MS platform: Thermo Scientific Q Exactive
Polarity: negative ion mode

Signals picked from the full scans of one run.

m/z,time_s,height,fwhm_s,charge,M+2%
166.014,657,7.3e4,52,-,-
222.016,657,7.2e4,16,-,-
262.029,657,6.8e4,14,-,-
95.010,657,6.6e4,21,-,-
134.973,657,6.4e4,38,-,-
80.012,657,5.9e4,41,-,-
234.008,657,3.9e4,13,-,-
154.947,659,2.6e5,74,-,-
213.015,659,4.4e4,27,-,-
259.119,659,3.8e4,20,-,-
211.000,660,8.8e4,48,-,-
269.212,660,5.3e4,36,-,-
122.967,660,4.8e4,33,-,-
155.083,661,1.2e5,11,-,-
157.098,661,9.1e4,16,-,-
116.972,661,8.0e4,37,-,-
92.928,661,5.5e4,9,-,-
183.005,663,1.1e5,74,-,-
180.926,663,5.1e4,34,-,-
96.977,664,1.7e5,74,-,-
173.957,664,4.7e4,76,-,-
201.077,664,4.2e4,11,-,-
131.035,666,2.9e5,13,-,-
130.040,666,1.5e5,9,-,-
94.951,666,6.3e4,11,-,-
95.010,666,5.7e4,29,-,-
87.045,667,3.5e5,150,1,-
130.135,667,1.4e5,41,-,-
166.957,667,4.0e4,24,-,-
172.958,669,4.1e5,73,-,-
246.981,669,9.6e4,38,-,-
286.974,669,4.4e4,36,-,-
204.913,670,5.4e4,33,-,-
188.939,671,1.6e5,29,-,-
270.943,671,9.7e4,31,-,-
232.979,671,6.4e4,53,-,-
294.904,671,5.5e4,27,-,-
182.988,671,5.1e4,46,-,-
101.981,671,5.0e4,27,-,-
310.935,671,4.6e4,22,-,-
101.061,673,3.9e5,136,-,-
130.040,673,1.4e5,9,-,-
140.964,673,8.7e4,37,-,-
94.951,673,6.7e4,20,-,-
204.971,674,2.1e5,31,-,-
143.991,674,7.6e4,34,-,-
82.030,674,6.9e4,110,-,-
107.036,674,4.5e4,54,-,-
91.030,674,4.0e4,17,-,-
244.906,674,3.9e4,20,-,-
181.009,676,3.5e5,41,-,-
106.041,676,3.4e5,13,-,-
162.960,676,2.8e5,33,-,-
228.932,676,1.8e5,23,-,-
145.051,676,1.4e5,13,-,-
144.975,676,8.6e4,37,-,-
136.892,677,1.5e5,17,-,-
135.895,677,4.2e4,16,-,-
116.035,677,4.2e4,12,-,-
195.906,679,7.1e4,14,-,-
236.953,680,7.5e4,16,-,-
75.000,683,2.3e5,6,-,-
116.112,684,2.8e5,20,-,-
117.929,684,2.7e5,13,-,-
131.044,684,2.5e5,6,-,-
184.995,684,2.5e5,8,-,-
141.070,684,8.6e4,27,-,-
219.010,684,6.4e4,7,-,-
283.998,684,4.4e4,8,-,-
407.137,684,4.1e4,7,-,-
359.125,686,3.4e5,18,1,-
145.030,686,3.1e5,8,-,-
207.058,686,2.8e5,39,-,-
475.133,686,1.5e5,14,-,-
248.973,686,9.2e4,116,-,-
248.196,686,8.3e4,18,-,-
207.031,686,4.1e4,38,-,-
145.003,687,8.0e4,17,-,-
381.107,687,5.4e4,11,-,-
114.992,687,4.2e4,20,-,-
545.208,687,3.8e4,8,-,-
265.148,689,7.1e4,35,-,-
225.054,689,5.3e4,11,-,-
101.013,689,4.7e4,19,-,-
379.064,689,4.6e4,15,-,-
303.012,689,3.8e4,13,-,-
116.031,690,1.8e5,10,-,-
221.158,690,1.5e5,13,-,-
110.045,690,1.2e5,7,-,-
135.030,690,6.5e4,28,-,-
251.071,690,5.9e4,7,-,-
145.030,691,3.4e5,31,-,-
131.035,691,1.4e5,14,-,-
367.154,691,1.1e5,24,-,-
223.020,691,9.2e4,41,-,-
138.067,691,5.6e4,10,-,-
242.052,691,5.4e4,17,-,-
120.987,691,4.9e4,26,-,-
92.024,691,4.7e4,6,-,-
222.047,693,4.1e5,29,-,-
